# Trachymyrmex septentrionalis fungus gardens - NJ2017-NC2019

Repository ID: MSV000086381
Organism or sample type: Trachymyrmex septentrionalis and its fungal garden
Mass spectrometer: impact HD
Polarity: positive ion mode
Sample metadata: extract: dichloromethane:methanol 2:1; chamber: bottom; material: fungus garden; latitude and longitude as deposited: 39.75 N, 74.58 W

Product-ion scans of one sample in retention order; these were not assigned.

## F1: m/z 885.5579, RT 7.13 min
```text
> 473.232, 4
> 515.243, 16
> 516.244, 6
> 547.270, 6
> 575.265, 50
> 576.268, 19
> 593.275, 4
> 825.534, 3
> 869.563, 3
> 885.557, 100
```

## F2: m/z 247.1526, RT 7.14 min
```text
> 83.029, 7
> 107.033, 5
> 124.061, 100
> 125.068, 6
> 148.064, 24
> 165.092, 15
```

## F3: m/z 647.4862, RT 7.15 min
```text
> 95.058, 3
> 135.093, 2
> 177.035, 5
> 193.102, 2
> 335.209, 11
> 391.236, 4
> 507.357, 2
> 644.481, 6
> 645.468, 15
> 647.484, 100
```

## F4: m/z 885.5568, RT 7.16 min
```text
> 515.240, 10
> 516.247, 3
> 547.269, 6
> 575.265, 43
> 576.268, 12
> 827.551, 3
> 869.565, 3
> 870.564, 3
> 883.621, 3
> 885.557, 100
```

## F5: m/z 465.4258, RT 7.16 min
```text
> 95.057, 42
> 109.074, 45
> 121.077, 41
> 123.090, 35
> 226.165, 72
> 254.160, 44
> 436.406, 100
> 437.414, 40
> 446.395, 52
> 447.403, 52
```

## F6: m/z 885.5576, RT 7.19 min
```text
> 515.239, 6
> 547.269, 6
> 575.265, 32
> 576.268, 11
> 593.274, 4
> 825.529, 3
> 827.553, 2
> 869.560, 3
> 883.630, 5
> 885.556, 100
```

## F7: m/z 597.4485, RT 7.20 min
```text
> 411.358, 2
> 443.350, 3
> 444.346, 1
> 487.372, 7
> 488.376, 1
> 594.274, 2
> 595.380, 2
> 595.430, 2
> 595.481, 2
> 597.447, 100
```

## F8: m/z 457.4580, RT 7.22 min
```text
> 81.038, 27
> 95.057, 100
> 96.060, 16
> 97.072, 18
> 109.074, 53
> 113.070, 12
> 123.092, 32
> 137.108, 13
> 151.125, 11
> 403.424, 25
```

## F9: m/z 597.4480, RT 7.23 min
```text
> 107.058, 1
> 109.074, 2
> 311.283, 3
> 312.320, 1
> 411.355, 15
> 412.356, 5
> 487.373, 6
> 594.452, 2
> 595.427, 3
> 597.448, 100
```

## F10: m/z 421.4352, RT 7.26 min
```text
> 81.038, 8
> 83.055, 6
> 95.056, 20
> 97.073, 7
> 109.074, 10
> 114.102, 6
> 141.032, 7
> 153.033, 100
> 154.036, 7
> 419.340, 13
```

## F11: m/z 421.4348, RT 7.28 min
```text
> 81.039, 6
> 95.057, 14
> 109.074, 13
> 123.092, 7
> 125.034, 6
> 137.109, 6
> 141.031, 6
> 153.032, 100
> 154.035, 8
> 419.341, 11
```

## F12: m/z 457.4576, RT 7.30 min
```text
> 81.039, 34
> 83.055, 12
> 95.057, 100
> 97.072, 18
> 109.074, 47
> 111.090, 13
> 113.069, 12
> 123.091, 26
> 137.108, 14
> 403.423, 17
```

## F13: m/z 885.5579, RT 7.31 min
```text
> 515.245, 2
> 547.269, 3
> 575.264, 10
> 576.266, 3
> 593.272, 2
> 825.538, 2
> 827.554, 3
> 882.626, 1
> 883.617, 2
> 885.557, 100
```

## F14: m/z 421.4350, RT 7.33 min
```text
> 81.039, 6
> 95.057, 20
> 97.073, 5
> 109.074, 13
> 123.090, 6
> 137.109, 5
> 141.032, 5
> 153.033, 100
> 154.037, 11
> 419.344, 12
```

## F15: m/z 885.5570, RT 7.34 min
```text
> 515.242, 2
> 547.270, 4
> 575.265, 11
> 576.266, 4
> 593.284, 2
> 825.535, 2
> 826.535, 1
> 827.547, 2
> 882.632, 2
> 885.557, 100
```

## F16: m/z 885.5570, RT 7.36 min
```text
> 437.186, 2
> 515.241, 2
> 547.270, 4
> 575.262, 13
> 576.265, 3
> 593.271, 2
> 825.533, 3
> 827.547, 2
> 883.611, 2
> 885.556, 100
```

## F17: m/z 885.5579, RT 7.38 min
```text
> 515.241, 2
> 547.269, 5
> 575.263, 14
> 576.267, 5
> 593.273, 2
> 825.536, 3
> 826.541, 2
> 827.550, 2
> 883.616, 3
> 885.557, 100
```

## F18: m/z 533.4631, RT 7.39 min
```text
> 104.973, 1
> 191.085, 2
> 488.445, 1
> 490.457, 4
> 491.464, 1
> 505.357, 1
> 530.453, 1
> 531.448, 12
> 533.463, 100
```

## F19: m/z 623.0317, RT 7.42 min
```text
> 393.966, 17
> 413.972, 12
> 415.967, 12
> 455.983, 16
> 475.989, 17
> 477.985, 29
> 540.004, 85
> 558.013, 26
> 621.450, 21
> 623.032, 100
```

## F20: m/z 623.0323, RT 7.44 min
```text
> 393.964, 18
> 413.970, 12
> 415.968, 11
> 455.982, 16
> 475.990, 19
> 477.986, 31
> 540.004, 90
> 558.016, 25
> 621.451, 15
> 623.031, 100
```

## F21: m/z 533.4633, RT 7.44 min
```text
> 191.087, 5
> 253.089, 1
> 488.438, 1
> 490.458, 6
> 491.460, 2
> 505.362, 2
> 531.308, 1
> 531.392, 3
> 531.446, 15
> 533.463, 100
```

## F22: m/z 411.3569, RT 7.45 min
```text
> 83.054, 9
> 95.055, 15
> 109.074, 14
> 121.076, 10
> 135.092, 9
> 149.109, 8
> 157.078, 8
> 163.128, 8
> 409.342, 14
> 411.357, 100
```

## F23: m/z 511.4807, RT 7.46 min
```text
> 81.038, 23
> 95.056, 52
> 109.074, 32
> 121.075, 99
> 123.091, 23
> 135.093, 100
> 149.110, 50
> 415.424, 84
> 416.426, 33
> 433.437, 37
```

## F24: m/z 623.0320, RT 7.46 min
```text
> 393.963, 19
> 413.971, 13
> 415.966, 12
> 455.983, 17
> 475.990, 18
> 477.985, 37
> 540.004, 87
> 558.016, 31
> 621.448, 17
> 623.031, 100
```

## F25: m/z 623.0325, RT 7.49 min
```text
> 393.965, 18
> 413.970, 11
> 415.967, 10
> 455.984, 19
> 475.992, 19
> 477.986, 36
> 540.004, 90
> 541.005, 10
> 558.016, 32
> 623.032, 100
```

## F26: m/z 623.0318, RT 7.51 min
```text
> 393.964, 23
> 413.972, 15
> 415.967, 14
> 455.983, 18
> 475.991, 21
> 477.986, 32
> 540.005, 87
> 541.008, 12
> 558.016, 31
> 623.032, 100
```

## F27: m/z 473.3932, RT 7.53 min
```text
> 83.054, 2
> 97.072, 2
> 209.140, 2
> 413.372, 2
> 425.377, 2
> 470.317, 3
> 470.354, 3
> 471.327, 5
> 471.363, 5
> 473.393, 100
```

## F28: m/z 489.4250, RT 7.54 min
```text
> 487.408, 56
> 489.424, 100
```

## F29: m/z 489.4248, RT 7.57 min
```text
> 487.409, 62
> 489.424, 100
```

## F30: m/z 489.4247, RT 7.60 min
```text
> 487.409, 56
> 489.424, 100
```

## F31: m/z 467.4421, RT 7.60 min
```text
> 95.056, 94
> 97.073, 69
> 109.074, 73
> 111.089, 61
> 119.060, 100
> 133.077, 86
> 135.093, 85
> 147.093, 78
> 161.111, 60
> 413.408, 97
```

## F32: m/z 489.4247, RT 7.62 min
```text
> 487.409, 90
> 489.424, 100
```

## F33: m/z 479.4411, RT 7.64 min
```text
> 97.075, 10
> 109.073, 9
> 119.060, 11
> 121.077, 9
> 135.092, 10
> 363.355, 13
> 429.404, 12
> 447.411, 9
> 477.273, 11
> 479.438, 100
```

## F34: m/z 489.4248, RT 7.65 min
```text
> 487.409, 70
> 489.424, 100
```

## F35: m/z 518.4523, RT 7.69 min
```text
> 121.077, 6
> 123.091, 8
> 261.168, 3
> 415.422, 3
> 475.385, 3
> 515.364, 6
> 515.438, 14
> 516.436, 38
> 518.451, 100
```

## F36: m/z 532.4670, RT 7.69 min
```text
> 123.092, 1
> 149.073, 1
> 249.132, 1
> 529.310, 1
> 529.365, 1
> 529.419, 2
> 529.444, 2
> 529.499, 2
> 530.451, 18
> 532.468, 100
```

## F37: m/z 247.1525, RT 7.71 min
```text
> 83.029, 6
> 107.034, 10
> 124.061, 100
> 125.064, 9
> 148.064, 21
> 165.092, 9
> 189.096, 5
```

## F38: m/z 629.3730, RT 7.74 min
```text
> 95.057, 3
> 285.003, 4
> 313.260, 3
> 317.198, 3
> 319.217, 5
> 355.059, 5
> 411.359, 4
> 626.489, 4
> 627.506, 11
> 629.374, 100
```

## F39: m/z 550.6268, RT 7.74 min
```text
> 95.058, 1
> 264.259, 2
> 296.317, 4
> 298.333, 2
> 547.327, 1
> 547.422, 2
> 547.479, 3
> 548.465, 4
> 548.604, 2
> 550.627, 100
```

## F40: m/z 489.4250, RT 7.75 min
```text
> 428.417, 9
> 456.420, 10
> 486.415, 7
> 486.434, 7
> 486.501, 7
> 487.260, 7
> 487.316, 10
> 487.367, 22
> 487.406, 27
> 489.422, 100
```

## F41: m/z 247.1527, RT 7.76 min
```text
> 83.028, 5
> 107.034, 5
> 124.062, 100
> 148.064, 26
> 165.092, 13
```

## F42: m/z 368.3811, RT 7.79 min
```text
> 88.045, 3
> 102.063, 5
> 116.082, 1
> 214.200, 1
> 284.288, 1
> 324.351, 1
> 352.386, 3
> 368.381, 100
```

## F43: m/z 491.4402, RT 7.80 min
```text
> 163.018, 9
> 488.439, 5
> 489.425, 100
> 491.439, 66
```

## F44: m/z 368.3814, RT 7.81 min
```text
> 81.039, 1
> 88.046, 5
> 102.063, 5
> 116.080, 2
> 130.097, 1
> 158.133, 1
> 186.166, 2
> 284.288, 1
> 352.382, 1
> 368.381, 100
```

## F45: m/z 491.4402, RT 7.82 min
```text
> 163.018, 16
> 428.420, 5
> 488.438, 4
> 489.425, 100
> 491.440, 86
```

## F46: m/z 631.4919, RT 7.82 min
```text
> 319.214, 15
> 320.216, 4
> 375.246, 6
> 474.308, 5
> 475.310, 4
> 530.374, 6
> 629.374, 100
> 629.469, 4
> 629.511, 6
> 631.491, 95
```

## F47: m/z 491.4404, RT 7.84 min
```text
> 163.017, 8
> 428.416, 3
> 488.433, 3
> 489.425, 76
> 491.439, 100
```

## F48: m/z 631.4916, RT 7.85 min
```text
> 319.216, 14
> 375.243, 9
> 474.307, 18
> 475.311, 8
> 530.372, 17
> 531.375, 6
> 586.438, 11
> 629.372, 34
> 629.520, 9
> 631.491, 100
```

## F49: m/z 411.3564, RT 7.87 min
```text
> 93.040, 11
> 135.094, 15
> 161.074, 23
> 163.089, 11
> 163.128, 11
> 175.090, 10
> 177.146, 10
> 275.261, 14
> 409.218, 10
> 411.357, 100
```

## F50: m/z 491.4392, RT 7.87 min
```text
> 121.076, 4
> 163.018, 16
> 488.442, 10
> 489.424, 100
> 491.441, 95
```

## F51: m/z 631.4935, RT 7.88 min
```text
> 299.049, 16
> 319.215, 28
> 418.244, 21
> 474.309, 100
> 475.313, 29
> 530.376, 67
> 531.378, 26
> 586.436, 45
> 629.506, 27
> 631.490, 100
```

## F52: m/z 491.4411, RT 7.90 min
```text
> 81.039, 7
> 95.056, 6
> 163.017, 14
> 428.416, 6
> 456.412, 9
> 488.444, 13
> 489.245, 12
> 489.331, 6
> 489.424, 68
> 491.441, 100
```

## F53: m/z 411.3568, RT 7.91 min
```text
> 81.039, 8
> 109.074, 8
> 119.060, 9
> 147.091, 7
> 157.077, 9
> 161.074, 10
> 175.091, 10
> 237.094, 7
> 409.210, 19
> 411.356, 100
```

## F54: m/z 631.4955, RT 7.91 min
```text
> 474.308, 95
> 475.315, 22
> 530.374, 80
> 531.379, 27
> 586.436, 45
> 587.439, 24
> 628.508, 12
> 629.487, 26
> 629.537, 20
> 631.489, 100
```

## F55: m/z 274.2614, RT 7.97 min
```text
> 88.045, 9
> 106.060, 8
> 212.222, 6
> 227.160, 5
> 230.125, 6
> 254.234, 7
> 256.250, 23
> 274.261, 100
```

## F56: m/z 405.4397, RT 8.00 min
```text
> 69.037, 31
> 71.055, 10
> 83.055, 56
> 85.071, 24
> 97.072, 100
> 98.076, 10
> 111.090, 64
> 125.106, 18
> 402.406, 15
> 403.406, 17
```

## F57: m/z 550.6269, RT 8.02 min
```text
> 123.015, 1
> 235.113, 2
> 296.320, 3
> 298.334, 3
> 547.364, 1
> 547.396, 2
> 547.444, 1
> 548.426, 2
> 548.504, 3
> 550.628, 100
```

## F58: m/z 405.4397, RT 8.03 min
```text
> 69.037, 20
> 71.053, 14
> 83.055, 49
> 84.058, 5
> 85.070, 18
> 97.072, 100
> 98.076, 8
> 111.090, 43
> 125.107, 8
> 403.405, 6
```

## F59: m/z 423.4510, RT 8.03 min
```text
> 69.038, 14
> 71.053, 14
> 83.055, 47
> 97.072, 100
> 111.090, 59
> 114.103, 12
> 125.107, 23
> 237.095, 12
> 403.213, 11
> 421.217, 17
```

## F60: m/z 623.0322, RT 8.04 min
```text
> 331.945, 11
> 393.965, 23
> 413.969, 12
> 415.965, 11
> 455.981, 16
> 475.989, 19
> 477.986, 37
> 540.004, 94
> 558.015, 33
> 623.031, 100
```

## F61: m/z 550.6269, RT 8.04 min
```text
> 191.087, 1
> 268.291, 1
> 296.324, 3
> 298.336, 4
> 547.318, 1
> 547.429, 2
> 548.413, 1
> 548.449, 2
> 548.601, 1
> 550.627, 100
```

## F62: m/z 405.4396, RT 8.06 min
```text
> 69.037, 34
> 71.053, 15
> 83.055, 73
> 84.058, 6
> 85.070, 21
> 97.073, 100
> 98.076, 13
> 111.090, 43
> 125.107, 10
> 403.409, 5
```

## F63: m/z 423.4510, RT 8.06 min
```text
> 69.037, 38
> 71.053, 14
> 83.055, 59
> 85.071, 33
> 95.056, 18
> 97.072, 100
> 98.076, 20
> 111.091, 66
> 125.106, 13
> 421.211, 18
```

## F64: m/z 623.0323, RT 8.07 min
```text
> 393.963, 23
> 413.970, 13
> 415.968, 11
> 455.982, 18
> 475.990, 19
> 477.986, 35
> 540.004, 98
> 541.006, 12
> 558.016, 31
> 623.033, 100
```

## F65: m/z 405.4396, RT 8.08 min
```text
> 69.037, 36
> 71.052, 13
> 83.055, 67
> 84.059, 6
> 85.070, 15
> 97.073, 100
> 98.076, 7
> 111.090, 37
> 112.094, 7
> 125.107, 9
```

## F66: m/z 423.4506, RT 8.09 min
```text
> 69.037, 14
> 81.042, 10
> 83.055, 80
> 85.071, 18
> 95.057, 9
> 97.072, 100
> 109.074, 15
> 111.090, 43
> 237.092, 9
> 421.220, 11
```

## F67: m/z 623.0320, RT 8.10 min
```text
> 331.944, 8
> 393.965, 13
> 413.971, 16
> 415.966, 9
> 455.983, 12
> 475.991, 16
> 477.984, 34
> 540.005, 83
> 558.016, 27
> 623.033, 100
```

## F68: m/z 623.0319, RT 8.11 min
```text
> 331.946, 12
> 393.965, 20
> 413.971, 15
> 455.981, 20
> 475.991, 23
> 477.984, 36
> 540.005, 99
> 541.006, 11
> 558.016, 32
> 623.032, 100
```

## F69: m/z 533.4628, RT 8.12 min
```text
> 208.190, 9
> 226.198, 2
> 293.125, 2
> 458.398, 2
> 471.414, 2
> 530.471, 1
> 531.369, 3
> 531.438, 16
> 531.482, 6
> 533.462, 100
```

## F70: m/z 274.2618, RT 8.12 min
```text
> 88.046, 5
> 212.220, 4
> 230.123, 5
> 230.230, 6
> 254.234, 8
> 256.251, 19
> 272.244, 4
> 274.262, 100
```

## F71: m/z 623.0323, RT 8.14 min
```text
> 331.943, 10
> 393.965, 17
> 415.965, 13
> 455.982, 17
> 475.989, 17
> 477.985, 33
> 540.003, 87
> 541.005, 10
> 558.015, 29
> 623.031, 100
```

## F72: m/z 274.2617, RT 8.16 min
```text
> 88.046, 7
> 102.064, 5
> 254.234, 7
> 256.248, 13
> 274.261, 100
```

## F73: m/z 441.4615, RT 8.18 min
```text
> 69.036, 27
> 83.055, 84
> 85.072, 15
> 97.072, 100
> 111.089, 68
> 125.107, 14
> 237.096, 12
> 295.132, 8
> 428.418, 26
> 439.255, 8
```

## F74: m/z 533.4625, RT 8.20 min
```text
> 107.058, 2
> 208.187, 3
> 458.391, 2
> 490.450, 2
> 530.459, 3
> 531.290, 2
> 531.338, 3
> 531.379, 5
> 531.440, 5
> 533.462, 100
```

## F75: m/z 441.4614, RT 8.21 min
```text
> 69.037, 16
> 83.055, 46
> 84.058, 7
> 85.071, 16
> 95.056, 7
> 97.073, 100
> 98.076, 8
> 111.090, 65
> 125.107, 22
> 439.192, 8
```

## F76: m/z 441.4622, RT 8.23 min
```text
> 69.036, 25
> 71.054, 15
> 83.054, 42
> 85.070, 21
> 97.073, 100
> 98.075, 12
> 111.090, 38
> 125.107, 16
> 428.420, 14
> 439.224, 7
```

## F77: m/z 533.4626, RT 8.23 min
```text
> 109.077, 3
> 123.092, 5
> 208.188, 3
> 458.398, 4
> 489.405, 4
> 530.469, 4
> 531.345, 5
> 531.384, 6
> 531.437, 8
> 533.462, 100
```

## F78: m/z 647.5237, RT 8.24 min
```text
> 105.042, 1
> 193.104, 1
> 250.166, 3
> 644.399, 1
> 644.540, 5
> 645.393, 3
> 645.450, 13
> 645.505, 8
> 645.550, 7
> 647.522, 100
```

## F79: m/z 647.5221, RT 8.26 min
```text
> 147.094, 1
> 165.108, 1
> 193.105, 1
> 204.158, 1
> 233.153, 1
> 250.166, 3
> 644.549, 4
> 645.447, 8
> 645.535, 7
> 647.522, 100
```

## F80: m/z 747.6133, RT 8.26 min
```text
> 83.031, 2
> 194.982, 2
> 495.265, 2
> 607.389, 2
> 663.462, 2
> 685.439, 3
> 686.440, 3
> 744.586, 3
> 745.597, 7
> 747.613, 100
```

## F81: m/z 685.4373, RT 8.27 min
```text
> 685.437, 100
```

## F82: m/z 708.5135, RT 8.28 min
```text
> 439.199, 19
> 495.263, 85
> 496.267, 29
> 551.328, 98
> 552.331, 40
> 607.391, 100
> 608.394, 45
> 609.398, 10
> 663.455, 78
> 664.458, 38
```

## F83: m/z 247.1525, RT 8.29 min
```text
> 107.033, 11
> 124.062, 100
> 125.064, 6
> 148.066, 11
> 165.091, 7
> 189.094, 4
```

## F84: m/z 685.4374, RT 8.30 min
```text
> 685.437, 100
```

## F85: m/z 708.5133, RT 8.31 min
```text
> 439.198, 17
> 495.263, 88
> 496.268, 28
> 551.327, 100
> 552.330, 36
> 607.390, 92
> 608.395, 41
> 609.398, 9
> 663.454, 67
> 664.457, 36
```

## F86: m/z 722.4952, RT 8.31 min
```text
> 495.264, 19
> 496.267, 6
> 551.327, 20
> 552.330, 7
> 607.392, 15
> 608.395, 7
> 663.455, 11
> 664.458, 5
> 685.437, 100
> 686.441, 30
```

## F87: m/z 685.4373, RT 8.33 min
```text
> 685.437, 100
```

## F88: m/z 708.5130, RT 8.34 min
```text
> 439.199, 17
> 495.263, 87
> 496.267, 26
> 551.327, 100
> 552.330, 38
> 607.391, 89
> 608.395, 43
> 609.398, 10
> 663.454, 63
> 664.458, 34
```

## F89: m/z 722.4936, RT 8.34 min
```text
> 495.263, 20
> 496.267, 7
> 551.327, 22
> 552.331, 8
> 607.390, 19
> 608.394, 8
> 663.455, 12
> 664.459, 6
> 685.437, 100
> 686.441, 31
```

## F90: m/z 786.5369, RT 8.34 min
```text
> 124.062, 100
> 125.063, 9
> 495.264, 26
> 496.267, 8
> 551.326, 36
> 552.331, 13
> 607.391, 33
> 608.395, 14
> 663.455, 25
> 664.458, 11
```

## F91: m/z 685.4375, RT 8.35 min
```text
> 685.437, 100
```

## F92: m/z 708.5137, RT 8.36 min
```text
> 439.199, 18
> 495.264, 84
> 496.267, 27
> 551.327, 100
> 552.331, 39
> 607.391, 88
> 608.395, 37
> 609.397, 8
> 663.454, 64
> 664.459, 31
```

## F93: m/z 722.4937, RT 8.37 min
```text
> 495.264, 21
> 496.267, 7
> 551.328, 24
> 552.331, 9
> 607.391, 20
> 608.395, 10
> 663.454, 13
> 664.459, 6
> 685.437, 100
> 686.441, 31
```

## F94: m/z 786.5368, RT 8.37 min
```text
> 124.062, 100
> 125.063, 12
> 495.263, 28
> 496.268, 8
> 551.328, 36
> 552.330, 13
> 607.391, 36
> 608.394, 15
> 663.454, 23
> 664.458, 14
```

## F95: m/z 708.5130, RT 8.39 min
```text
> 439.199, 15
> 495.263, 92
> 496.266, 32
> 551.326, 100
> 552.331, 40
> 607.391, 96
> 608.394, 45
> 609.395, 10
> 663.454, 72
> 664.458, 38
```

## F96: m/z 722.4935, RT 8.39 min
```text
> 495.263, 22
> 496.267, 7
> 551.327, 23
> 552.329, 9
> 607.391, 21
> 608.393, 10
> 663.453, 14
> 664.457, 7
> 685.437, 100
> 686.440, 31
```

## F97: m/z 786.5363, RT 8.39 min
```text
> 124.062, 100
> 125.062, 10
> 495.263, 26
> 496.266, 7
> 551.328, 31
> 552.331, 13
> 607.392, 34
> 608.395, 13
> 663.454, 23
> 664.457, 11
```

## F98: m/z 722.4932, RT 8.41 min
```text
> 495.263, 29
> 496.267, 9
> 551.327, 28
> 552.331, 10
> 607.390, 22
> 608.395, 10
> 663.454, 13
> 664.458, 7
> 685.437, 100
> 686.440, 30
```

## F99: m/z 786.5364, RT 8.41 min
```text
> 124.062, 100
> 125.062, 10
> 495.263, 26
> 496.267, 8
> 551.326, 37
> 552.332, 12
> 607.390, 34
> 608.393, 14
> 663.453, 25
> 664.459, 12
```

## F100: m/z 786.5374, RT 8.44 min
```text
> 124.062, 100
> 125.062, 8
> 495.264, 26
> 496.267, 9
> 551.327, 34
> 552.332, 10
> 607.391, 33
> 608.395, 14
> 663.454, 21
> 664.459, 11
```

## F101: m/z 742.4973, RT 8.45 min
```text
> 80.017, 41
> 83.029, 50
> 495.263, 50
> 551.325, 72
> 552.332, 17
> 607.393, 47
> 608.389, 24
> 663.454, 40
> 685.437, 100
> 686.445, 45
```

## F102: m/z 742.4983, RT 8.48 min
```text
> 80.018, 42
> 83.030, 32
> 495.263, 31
> 496.268, 12
> 551.327, 40
> 607.390, 33
> 608.398, 13
> 663.451, 37
> 685.437, 100
> 686.443, 35
```

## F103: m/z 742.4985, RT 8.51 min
```text
> 80.019, 41
> 83.030, 48
> 495.263, 45
> 551.328, 42
> 552.337, 15
> 607.390, 49
> 608.401, 20
> 663.452, 32
> 685.438, 100
> 686.436, 50
```

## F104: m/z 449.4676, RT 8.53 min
```text
> 83.055, 5
> 95.057, 17
> 109.074, 6
> 428.419, 100
> 429.423, 48
> 430.427, 9
> 432.452, 23
> 433.455, 7
> 446.431, 11
> 447.429, 10
```

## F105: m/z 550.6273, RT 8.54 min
```text
> 81.039, 1
> 109.075, 1
> 267.108, 1
> 296.325, 2
> 297.321, 1
> 298.333, 3
> 547.478, 1
> 548.479, 1
> 548.609, 2
> 550.627, 100
```

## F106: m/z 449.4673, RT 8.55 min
```text
> 83.055, 6
> 95.057, 15
> 109.074, 7
> 428.419, 100
> 429.423, 62
> 430.427, 14
> 432.455, 31
> 433.455, 7
> 446.431, 10
> 447.262, 11
```

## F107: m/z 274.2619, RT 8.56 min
```text
> 70.031, 5
> 88.046, 15
> 106.059, 5
> 212.221, 5
> 230.232, 8
> 256.248, 15
> 257.253, 5
> 274.261, 100
```

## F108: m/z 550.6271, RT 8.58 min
```text
> 296.315, 2
> 297.330, 1
> 298.337, 3
> 335.174, 1
> 491.429, 1
> 529.503, 1
> 547.480, 2
> 548.481, 2
> 548.610, 2
> 550.628, 100
```

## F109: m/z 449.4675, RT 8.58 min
```text
> 71.053, 5
> 95.058, 5
> 123.091, 4
> 428.421, 100
> 429.424, 51
> 430.423, 8
> 432.454, 28
> 433.455, 5
> 446.432, 6
```

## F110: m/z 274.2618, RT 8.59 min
```text
> 88.045, 7
> 100.048, 7
> 106.060, 12
> 230.234, 6
> 254.233, 7
> 256.251, 17
> 272.244, 4
> 274.260, 100
```

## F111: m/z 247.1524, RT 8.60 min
```text
> 83.029, 6
> 107.033, 5
> 124.062, 100
> 125.063, 11
> 148.064, 20
> 165.092, 5
```

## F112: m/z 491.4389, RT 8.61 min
```text
> 452.478, 5
> 488.431, 8
> 489.242, 12
> 489.311, 5
> 489.344, 8
> 489.412, 7
> 489.460, 26
> 491.442, 100
```

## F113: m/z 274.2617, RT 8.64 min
```text
> 88.047, 6
> 102.062, 6
> 212.221, 5
> 228.216, 6
> 254.233, 18
> 256.253, 18
> 272.241, 8
> 274.260, 100
```

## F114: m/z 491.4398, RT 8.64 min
```text
> 193.066, 5
> 447.266, 5
> 473.288, 5
> 488.378, 5
> 489.235, 5
> 489.272, 8
> 489.314, 6
> 489.393, 6
> 489.464, 10
> 491.439, 100
```

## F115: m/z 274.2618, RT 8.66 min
```text
> 88.047, 16
> 106.058, 6
> 107.060, 5
> 212.221, 6
> 254.232, 8
> 256.249, 19
> 257.254, 6
> 274.262, 100
```

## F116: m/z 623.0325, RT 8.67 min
```text
> 393.963, 16
> 415.964, 14
> 455.982, 19
> 475.989, 12
> 477.985, 38
> 540.004, 82
> 541.008, 12
> 558.017, 26
> 620.704, 13
> 623.031, 100
```

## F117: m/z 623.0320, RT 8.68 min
```text
> 393.965, 15
> 415.966, 12
> 455.983, 14
> 475.987, 15
> 477.984, 34
> 540.004, 93
> 541.008, 13
> 558.016, 21
> 620.706, 23
> 623.032, 100
```

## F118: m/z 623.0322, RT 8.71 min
```text
> 393.961, 21
> 413.974, 14
> 415.967, 17
> 455.982, 18
> 475.989, 14
> 477.982, 31
> 540.002, 97
> 558.015, 31
> 620.711, 14
> 623.031, 100
```
